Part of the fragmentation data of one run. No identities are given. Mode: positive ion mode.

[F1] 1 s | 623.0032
strong (>30%): 477.9869 540.0052 558.0168
medium (5-30%): 289.9436 331.9546 351.9570 393.9705 413.9773 415.9724 455.9873 457.9835 475.9947 541.0092
weak (<5%): 373.9635

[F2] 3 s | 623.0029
strong (>30%): 477.9880 540.0056 558.0165
medium (5-30%): 289.9427 331.9541 351.9596 393.9717 413.9751 415.9734 455.9865 457.9816 475.9924 541.0072 559.0158

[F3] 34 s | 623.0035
strong (>30%): 477.9884 540.0063
medium (5-30%): 289.9437 331.9549 351.9590 393.9710 395.9641 413.9768 415.9724 455.9883 457.9812 475.9936 541.0101 558.0181

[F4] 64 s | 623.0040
strong (>30%): 477.9895 540.0062 558.0170
medium (5-30%): 269.9367 289.9416 291.9375 331.9530 373.9616 393.9704 413.9777 415.9719 455.9873 475.9945 541.0069

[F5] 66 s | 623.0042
strong (>30%): 477.9902 540.0066 558.0182
medium (5-30%): 125.9916 289.9428 331.9542 351.9590 353.9542 393.9710 413.9774 415.9731 455.9879 475.9936 541.0082

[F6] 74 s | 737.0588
strong (>30%): 622.0287
medium (5-30%): 116.0704 623.0316
weak (<5%): 540.0051 624.0311

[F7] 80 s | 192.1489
strong (>30%): 135.0448
medium (5-30%): 107.0485 108.0809 116.0719 142.9730 174.1497 174.9729
weak (<5%): 117.0583

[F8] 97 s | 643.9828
strong (>30%): 349.0054 386.8494 395.8202 431.3483 451.1027 457.8185 504.8194 508.7498 544.8364 584.8380 624.0373

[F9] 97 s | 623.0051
strong (>30%): 477.9886 540.0045 558.0160
medium (5-30%): 289.9416 331.9513 351.9595 393.9691 413.9758 415.9724 455.9865 457.9836 475.9922 541.0091 559.0172

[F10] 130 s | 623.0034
strong (>30%): 477.9890 540.0059 558.0176
medium (5-30%): 289.9433 331.9536 351.9591 353.9555 393.9700 413.9745 415.9708 455.9871 457.9852 475.9924 541.0067

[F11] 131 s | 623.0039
strong (>30%): 477.9883 540.0059 558.0169
medium (5-30%): 289.9422 329.9583 331.9541 351.9595 393.9707 413.9763 415.9727 455.9872 457.9835 475.9934 541.0068

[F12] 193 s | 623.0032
strong (>30%): 477.9889 540.0063 558.0166
medium (5-30%): 290.9274 291.9392 331.9530 351.9600 393.9698 413.9762 415.9711 455.9861 457.9856 475.9934 541.0098

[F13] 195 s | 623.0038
strong (>30%): 477.9876 540.0058 558.0167
medium (5-30%): 269.9371 289.9438 331.9524 351.9590 393.9701 413.9751 415.9701 455.9858 457.9814 475.9947 541.0082

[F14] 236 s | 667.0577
strong (>30%): 622.0284
medium (5-30%): 540.0174 623.0286
weak (<5%): 354.8932 455.9742 477.7000 478.0003 525.7957 538.8474 541.0121 590.7382

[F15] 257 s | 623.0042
strong (>30%): 477.9896 540.0053 558.0162
medium (5-30%): 289.9441 331.9524 351.9601 393.9710 413.9771 415.9706 455.9875 457.9810 475.9948 478.9854 541.0104

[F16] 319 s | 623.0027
strong (>30%): 477.9893 540.0054 558.0161
medium (5-30%): 289.9434 331.9530 351.9600 393.9714 413.9760 415.9718 455.9867 457.9833 475.9936 478.9872 541.0101

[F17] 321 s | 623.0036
strong (>30%): 477.9900 540.0056 558.0159
medium (5-30%): 289.9418 331.9529 351.9582 353.9532 393.9698 413.9777 415.9741 455.9880 457.9821 475.9927 541.0073

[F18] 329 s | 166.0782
strong (>30%): 103.0523 120.0796
medium (5-30%): 104.0600 120.0270 120.9802 121.0833 123.0823 133.0113 134.9451 136.0800 151.0255

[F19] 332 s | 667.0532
strong (>30%): 622.0291
medium (5-30%): 540.0018 623.0308
weak (<5%): 126.0169 155.0823 166.0842 274.9158 323.8042 331.9551 415.9731 540.9980 560.0202 568.7703 621.9559

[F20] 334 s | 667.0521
strong (>30%): 622.0299
medium (5-30%): 540.0115 623.0356
weak (<5%): 112.0515 274.9331 348.8966 413.9770 478.0217 558.0114 577.7352 625.9990

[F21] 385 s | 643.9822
strong (>30%): 228.9615 372.9203 491.6673 545.3384 602.0170

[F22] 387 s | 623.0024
strong (>30%): 477.9871 540.0056
medium (5-30%): 289.9409 331.9531 351.9594 353.9558 393.9702 413.9767 415.9691 455.9883 475.9918 541.0070 558.0174
weak (<5%): 457.9803

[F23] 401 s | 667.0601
strong (>30%): 622.0264
medium (5-30%): 540.0035 623.0296
weak (<5%): 193.9998 290.0065 302.8867 354.9646 421.8244 446.0138 456.9756 477.9892 558.0068 569.7580 599.9317

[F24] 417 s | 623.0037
strong (>30%): 477.9889 540.0059 558.0156
medium (5-30%): 287.9491 289.9448 290.9282 331.9521 351.9587 393.9706 413.9771 415.9725 455.9876 475.9935 541.0084

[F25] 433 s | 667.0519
strong (>30%): 622.0274
medium (5-30%): 540.0027 623.0267
weak (<5%): 189.0325 198.0559 250.8553 302.9053 354.3125 452.9043 475.9965 504.6798 521.2413 540.9136 558.0162

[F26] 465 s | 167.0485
strong (>30%): 151.0223 152.0219
medium (5-30%): 115.9697 133.0110 153.0237 158.0594 167.0513

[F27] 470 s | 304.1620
strong (>30%): 217.1315 245.1277
medium (5-30%): 101.0668 120.0809 167.0696 171.0127 175.0853 200.1033 218.1369 245.0850 246.1306 287.1508
weak (<5%): 201.1148 254.9081

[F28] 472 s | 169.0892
strong (>30%): 115.0030 151.0240
medium (5-30%): 102.9681 116.0077 122.9916 132.0010 133.0095 134.9893 135.0054 151.0040 151.9746 152.0236 153.0195 167.0544

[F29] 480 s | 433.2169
strong (>30%): 222.1487 387.1949 388.1838
medium (5-30%): 103.1232 110.0728 113.0777 141.1030 183.0985 223.1520 249.1602 250.1406 267.1835 296.1280 389.1865

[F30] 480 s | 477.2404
strong (>30%): 294.1710 432.2023
medium (5-30%): 121.1078 150.0894 159.1099 188.0651 191.1061 216.1187 267.2057 275.1616 404.6749 424.2463 433.2074 475.2380

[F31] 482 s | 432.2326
strong (>30%): 387.1909 388.1993
medium (5-30%): 120.0826 137.0697 153.1177 183.1073 188.0736 194.1269 249.1577 260.0920 267.1721 269.1246 299.1331 389.1731

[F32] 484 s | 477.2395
strong (>30%): 294.1677 432.2044
medium (5-30%): 110.0706 112.0765 191.1047 207.0330 266.1730 267.1376 276.1636 386.2087 396.2118 414.1925 433.2099 434.2014

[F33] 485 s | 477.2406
strong (>30%): 432.2042
medium (5-30%): 136.0756 175.1163 195.0874 229.0842 233.1280 274.1193 294.1703 319.1586 382.0587 387.1938 414.1917 433.2046 434.2061

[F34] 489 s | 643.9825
strong (>30%): 129.1012 285.1021 321.3853 371.2167 385.2482 430.8370 506.1440 508.8251 522.8395 526.1871 582.0170 595.2723 602.0185 642.3642

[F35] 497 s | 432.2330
strong (>30%): 137.0696 182.1276 249.1600
medium (5-30%): 125.0696 144.0804 169.0918 221.1639 227.1373 266.2223 267.1666 294.2180 372.6854 387.1874 388.1683

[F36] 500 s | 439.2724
strong (>30%): 229.1536 326.2062
medium (5-30%): 98.0647 126.0534 156.0714 167.0910 183.1473 185.9364 195.1118 211.1418 213.1200 233.1087 327.2075 387.1934

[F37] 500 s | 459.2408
strong (>30%): 169.1312 197.1224 263.1357 360.1905 361.1898
medium (5-30%): 98.0589 160.0497 167.1185 192.0580 261.1394 264.1408 291.1059 300.0646 362.1939

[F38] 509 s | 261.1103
strong (>30%): 120.0809 170.0677
medium (5-30%): 103.0545 121.0830 130.0622 160.1161 170.0965 187.1249 215.1226 216.1191 243.1136
weak (<5%): 168.0819 168.1129 190.1210

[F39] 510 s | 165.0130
strong (>30%): 133.0133 151.0252
medium (5-30%): 95.0401 105.0303 116.9328 132.9630 139.1273 146.0162 146.1002 153.0157

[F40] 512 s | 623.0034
strong (>30%): 477.9887 540.0065 558.0175
medium (5-30%): 289.9440 290.9287 331.9539 351.9611 353.9556 393.9682 413.9791 415.9706 455.9871 475.9937 541.0096

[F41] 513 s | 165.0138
strong (>30%): 133.0123 151.0244
medium (5-30%): 106.0552 132.9577 139.1229 149.0393

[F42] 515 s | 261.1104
strong (>30%): 114.0557 120.0813 170.0683
medium (5-30%): 103.0569 121.0843
weak (<5%): 126.0413 131.0473 143.0531 158.0325 169.0620 170.1029 171.0747 187.1294 233.1255

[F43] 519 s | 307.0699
strong (>30%): 123.0789 124.0859 136.0402 184.0043 204.0429 241.1070
medium (5-30%): 95.0628 108.0452 120.0449 125.0835 154.9816 186.0324 187.0355 242.1114

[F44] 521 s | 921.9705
strong (>30%): 302.1487 538.1929 562.5413 585.0018 604.8946 622.0184 623.0392 677.9675 696.1021 770.8715 789.9877 798.9139 805.7695 824.9681

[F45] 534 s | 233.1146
strong (>30%): 174.1273
medium (5-30%): 108.0441 120.0542 128.9881 131.0728 132.0795 133.0839 134.9155 137.1004 144.0850 145.0859 158.0901 159.1045 175.1343

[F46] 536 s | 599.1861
strong (>30%): 301.0749 321.1304
medium (5-30%): 97.0671 257.1265 303.0628 322.1336 323.0477
weak (<5%): 105.0699 132.0616 187.0890 341.1809 371.0681 509.9619 597.2261

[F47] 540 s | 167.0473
strong (>30%): 133.0141 151.0232
medium (5-30%): 115.0019 118.9968 121.9779 122.9592 134.0109 135.0122 138.9781 139.1219 149.0439 152.0253 153.0181 156.9984

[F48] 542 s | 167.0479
strong (>30%): 133.0115 151.0240
medium (5-30%): 115.0040 116.0023 124.0836 149.0411 152.0246 153.0184
weak (<5%): 117.0014 122.9874 134.0199 138.9883 139.0827 156.0187

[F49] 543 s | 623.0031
strong (>30%): 477.9878 540.0065
medium (5-30%): 289.9429 331.9548 351.9620 393.9700 413.9778 415.9709 455.9863 457.9822 475.9933 541.0091 558.0178
weak (<5%): 411.9784

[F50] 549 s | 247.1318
strong (>30%): 120.0804 174.1273
medium (5-30%): 103.0544 105.0694 113.0316 121.0823 129.0675 130.0634 142.0752 149.0558 167.0581 175.1307 202.1221 219.1482

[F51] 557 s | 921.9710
strong (>30%): 175.0295 287.7357 413.1517 532.1478 538.3646 583.1357 618.9899 622.0116 622.0551 656.9637 667.2066 798.6312 815.0145 849.2366

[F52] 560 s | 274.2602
strong (>30%): 256.2636
medium (5-30%): 102.0909 106.0876 230.2446 257.2665
weak (<5%): 99.0641 129.0858 180.1082 193.7742 197.0688 207.1017 212.2421 231.2455 272.2343

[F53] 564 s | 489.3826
strong (>30%): 444.3486 445.3483
medium (5-30%): 147.0446 188.0295 191.0951 213.9999 217.1204 222.9356 276.0828 299.1871 306.9465 348.8359 393.1036 446.3499

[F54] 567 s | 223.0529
strong (>30%): 98.9839 200.9890 207.0328 209.0123
medium (5-30%): 115.0046 165.0197 185.0339 190.9931 192.9962 202.9609 217.0027

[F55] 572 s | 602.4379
strong (>30%): 110.0737 181.0497 223.1508 251.1489 313.0283 585.4263
medium (5-30%): 166.0598 264.0471 322.9353 387.2330 506.2258 542.8125 585.3059 586.4255

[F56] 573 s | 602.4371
strong (>30%): 251.1478 252.1576 585.4224
medium (5-30%): 123.0793 178.1337 215.1392 218.8654 250.0092 275.0998 335.2108 356.9548 451.1528 461.3746 556.2778

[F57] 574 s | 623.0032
strong (>30%): 477.9899 540.0058 558.0164
medium (5-30%): 289.9439 331.9544 351.9596 393.9698 395.9690 413.9769 415.9718 455.9879 457.9798 475.9942 541.0134

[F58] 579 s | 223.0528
strong (>30%): 96.9993 122.0826 151.0248 190.9989 194.9919 207.0287 209.0121 211.0177
medium (5-30%): 126.9637 146.0324 165.0174 167.0533 184.0086 192.0017

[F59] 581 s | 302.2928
strong (>30%): 99.0540 135.0688 146.0703 147.0868 152.1419 173.1134 194.1862 203.9656 213.0935 239.1234 249.1125 254.1432 258.2749 284.2906

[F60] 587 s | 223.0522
strong (>30%): 98.0661 107.0643 147.0109 155.0219 164.9861 169.0398 175.0649 181.1102 181.1664 191.0023 203.9652 207.0330 209.0098 211.0160

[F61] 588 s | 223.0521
strong (>30%): 165.0238 191.0022 207.0334 209.0108
medium (5-30%): 119.0826 141.0663 161.9066 168.0992 177.0439 182.0992 195.0340 209.2028 212.9567 221.1754

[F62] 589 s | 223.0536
strong (>30%): 169.0414 191.0032 207.0327 209.0101
medium (5-30%): 113.0209 133.0117 146.0174 171.0155 179.0684 185.0930 186.1048 187.8777 208.0398 221.0414

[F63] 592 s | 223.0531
strong (>30%): 191.0034 207.0318 209.0135
medium (5-30%): 132.0796 132.9572 137.0061 147.0795 169.0309 176.1522 178.0968 187.9278 196.9702 203.8903 210.0074

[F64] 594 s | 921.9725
strong (>30%): 161.1359 188.0005 191.1070 282.2719 299.3098 344.2109 357.2323 429.8911 493.1661 518.0217 521.0864 675.6777 736.5857 847.0048

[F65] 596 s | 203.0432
strong (>30%): 185.0396 186.0477
medium (5-30%): 97.0111 125.0091 153.0760 187.0509
weak (<5%): 111.0100 112.9328 127.0107 148.0900 162.0071 168.0984 184.0049 184.0341

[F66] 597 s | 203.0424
strong (>30%): 185.0410 186.0479
medium (5-30%): 97.0177 105.0673 109.0107 127.9842 141.0723 152.0731 167.9648 179.0585 184.0331 185.9303 187.0509 188.0436

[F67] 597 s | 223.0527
strong (>30%): 207.0354 209.0094
medium (5-30%): 105.0405 118.0751 121.0651 133.9589 136.9882 152.0810 158.0827 161.1343 184.0967 191.0057 194.9942 210.0121

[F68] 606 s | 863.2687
strong (>30%): 242.2821 622.0295
medium (5-30%): 623.0364 674.2623
weak (<5%): 171.1042 243.2924 307.8599 353.9291 395.2531 524.9969 624.0281 634.2360 656.7465 704.1923

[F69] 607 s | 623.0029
strong (>30%): 477.9875 540.0071 558.0144
medium (5-30%): 331.9542 351.9589 393.9688 395.9674 413.9774 415.9753 455.9844 457.9871 475.9910 478.9885 541.0089

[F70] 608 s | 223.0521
strong (>30%): 191.0012 209.0121
medium (5-30%): 103.9499 105.0692 119.0534 164.9859 165.0164 169.0365 171.0135 207.0327 208.0299 210.0158 211.0157 218.0065

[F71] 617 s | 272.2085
strong (>30%): 149.1320 151.1465 195.1372
medium (5-30%): 95.0875 107.0879 111.0795 135.0801 139.0768 152.1494 167.1423 168.1472 177.1247 191.1407 196.1405

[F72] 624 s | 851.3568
strong (>30%): 437.1922
medium (5-30%): 229.0507 438.2000 549.4839 550.4959
weak (<5%): 141.0479 168.0759 206.0206 415.1940 428.0635 451.1069 454.8977 456.2023 644.0112

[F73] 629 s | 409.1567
strong (>30%): 171.0133
medium (5-30%): 137.0082 155.0231 172.0143 173.0122 223.0650 227.0905 269.9759 291.2072 333.1244 339.1542 364.7010 406.3477 407.2990

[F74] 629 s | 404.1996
strong (>30%): 175.0165 331.1314
medium (5-30%): 123.1199 171.0213 193.0260 227.0435 231.0770 249.0841 275.0674 332.1323 387.1905 388.1994
weak (<5%): 135.1165 243.9394

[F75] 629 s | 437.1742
strong (>30%): 103.1231 154.9743 174.0975 222.1507 252.1194 263.0840 309.2076 319.2199 325.1351 334.1725 389.1657 389.2095 392.1542 435.2974

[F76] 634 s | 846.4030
strong (>30%): 119.0852 415.2113 437.1941
medium (5-30%): 120.0891 135.0809 147.0639 281.1385 416.2144
weak (<5%): 133.0624 136.0818 282.1392 438.1975

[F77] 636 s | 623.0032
strong (>30%): 477.9888 540.0075 558.0157
medium (5-30%): 289.9434 291.9364 331.9515 351.9622 393.9709 413.9759 415.9723 455.9873 457.9820 475.9916 541.0083

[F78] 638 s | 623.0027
strong (>30%): 477.9883 540.0053
medium (5-30%): 329.9549 331.9526 351.9594 393.9697 413.9760 415.9728 455.9884 475.9906 541.0132 558.0152 559.0278
weak (<5%): 269.9342

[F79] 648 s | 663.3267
strong (>30%): 126.0941 153.0833 183.1091 215.0384 266.1780 317.2188 369.8505 493.2107 495.1554 501.3081 523.2701 523.4789 540.0260 622.0266

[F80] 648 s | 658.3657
strong (>30%): 299.2559
medium (5-30%): 137.1326 145.0501 225.2164 241.1457 261.2438 294.1708 300.2626 317.2654 359.2184 437.3206
weak (<5%): 283.1588 341.1448 514.0286

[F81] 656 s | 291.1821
strong (>30%): 249.1840
medium (5-30%): 110.0576 149.1296 158.1012 185.1353 233.0964 233.1560 247.1597 248.1374 250.1855
weak (<5%): 126.0009 133.9757 213.0487 287.1178

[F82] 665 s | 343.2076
strong (>30%): 119.0831 130.9985 136.0762 147.1148 161.1329 186.1101 211.0850 213.1322 214.1208 230.1087 237.1114 310.3034 327.2057 341.2108

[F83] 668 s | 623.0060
strong (>30%): 477.9908 540.0052 558.0145
medium (5-30%): 287.9458 331.9540 351.9586 353.9513 393.9705 413.9778 415.9712 455.9873 457.9797 475.9926 541.0107

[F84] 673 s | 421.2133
strong (>30%): 146.9818 221.0549 321.1445
medium (5-30%): 125.1069 170.0309 171.0141 254.1448 266.1788 277.1142 281.2072 333.2733 348.1848 355.9362 374.2317

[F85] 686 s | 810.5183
strong (>30%): 133.0865 177.1108 247.2095 291.2327
medium (5-30%): 121.0620 193.1266 209.1145 211.1338 221.1432 273.2141 292.2357 335.2563 793.5300 794.5327

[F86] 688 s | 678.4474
strong (>30%): 133.0852 177.1109 247.2036 291.2306
medium (5-30%): 135.0756 165.0918 209.1151 248.2080 273.2202 279.1579 292.2379 319.2590 661.4492 662.4526

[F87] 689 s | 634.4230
strong (>30%): 133.0849 247.2067 291.2302
medium (5-30%): 147.0790 165.0896 177.1107 193.1236 209.1158 248.2059 292.2368 319.2209 321.2400 617.4210 618.4359

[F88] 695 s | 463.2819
strong (>30%): 193.0161 211.0288 214.2486 222.1115 223.0663 225.0481 227.0190 228.0338 229.0181 282.0455 299.0634 402.3636 418.1945 420.1855

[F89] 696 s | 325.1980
strong (>30%): 105.0683 142.0889 177.0977 184.1182 241.1713 242.2425 247.1945 271.1643 281.1577 282.3094 285.0160 323.1498 323.2375 323.3619

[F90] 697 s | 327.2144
strong (>30%): 325.2130
medium (5-30%): 119.0794 128.0885 138.0968 167.0774 177.0903 194.0773 203.0503 207.1462 213.1327 255.1392 256.2602 311.2056 325.3185

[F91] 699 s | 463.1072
strong (>30%): 223.0636 225.0426 227.0253 299.0606 300.0612
medium (5-30%): 167.0528 211.0257 224.0605 226.0394 281.0512 283.0376 285.0056 301.0617 461.2852

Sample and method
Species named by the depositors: Colostethus panamansis
Acquired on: maXis
Study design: Bacterial isolates cultured from the skin of Panamanian rocket frogs were extracted and profiled by LC-MS/MS to map metabolites onto a 3D frog model. Isolates come from dorsal and ventral body regions of four frogs. Controls include an R2A medium blank and pure compounds.
This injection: setting: ventral skin; extract: ethyl acetate; medium: R2A broth
Study: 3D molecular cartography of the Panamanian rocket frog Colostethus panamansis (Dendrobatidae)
